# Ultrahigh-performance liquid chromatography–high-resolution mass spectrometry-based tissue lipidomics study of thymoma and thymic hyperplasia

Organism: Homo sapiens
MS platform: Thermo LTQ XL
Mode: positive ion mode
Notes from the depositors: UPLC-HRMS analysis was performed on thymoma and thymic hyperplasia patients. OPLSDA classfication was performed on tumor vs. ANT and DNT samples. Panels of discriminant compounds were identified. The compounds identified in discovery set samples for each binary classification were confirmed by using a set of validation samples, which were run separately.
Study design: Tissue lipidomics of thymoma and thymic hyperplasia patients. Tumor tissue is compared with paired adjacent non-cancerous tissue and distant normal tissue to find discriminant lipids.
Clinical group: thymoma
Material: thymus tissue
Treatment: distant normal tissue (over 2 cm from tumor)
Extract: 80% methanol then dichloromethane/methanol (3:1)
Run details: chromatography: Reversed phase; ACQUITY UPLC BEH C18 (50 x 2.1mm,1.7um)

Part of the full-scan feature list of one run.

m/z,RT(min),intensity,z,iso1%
118.086,0.07,1.8e5,-,-
102.127,0.11,3.1e5,-,-
174.160,0.18,8.8e4,-,-
145.169,0.18,8.5e4,-,-
102.127,0.22,3.6e5,-,-
102.127,0.32,3.7e5,-,-
174.160,0.32,9.4e4,-,-
118.086,0.34,1.5e5,-,-
118.086,0.35,1.4e5,-,-
102.127,0.39,3.5e5,-,-
429.404,0.43,8.4e4,-,-
102.127,0.47,5.8e5,-,-
104.106,0.47,1.1e5,-,-
296.214,0.48,2.3e6,2,34
375.261,0.48,7.8e5,2,41
102.127,0.50,1.6e6,1,13
150.112,0.50,3.8e5,-,-
132.101,0.50,2.3e5,-,-
591.421,0.52,7.9e5,1,21
118.086,0.52,5.4e5,1,3
204.123,0.52,1.6e5,-,-
202.180,0.52,1.5e5,-,-
137.045,0.52,1.3e5,-,-
148.096,0.52,1.3e5,-,-
104.106,0.53,6.7e6,1,4
102.127,0.53,3.1e6,1,7
130.159,0.53,2.2e6,1,7
388.254,0.53,1.5e6,1,7
432.280,0.53,1.3e6,1,7
344.228,0.53,1.2e6,1,7
476.306,0.53,9.5e5,1,8
150.112,0.53,5.4e5,-,-
520.332,0.53,5.2e5,1,9
317.241,0.53,2.4e5,1,5
292.181,0.53,2.1e5,1,9
106.086,0.53,2.1e5,-,-
564.357,0.53,1.6e5,1,18
162.112,0.53,1.5e5,-,-
116.070,0.53,1.2e5,-,-
132.076,0.53,1.1e5,-,-
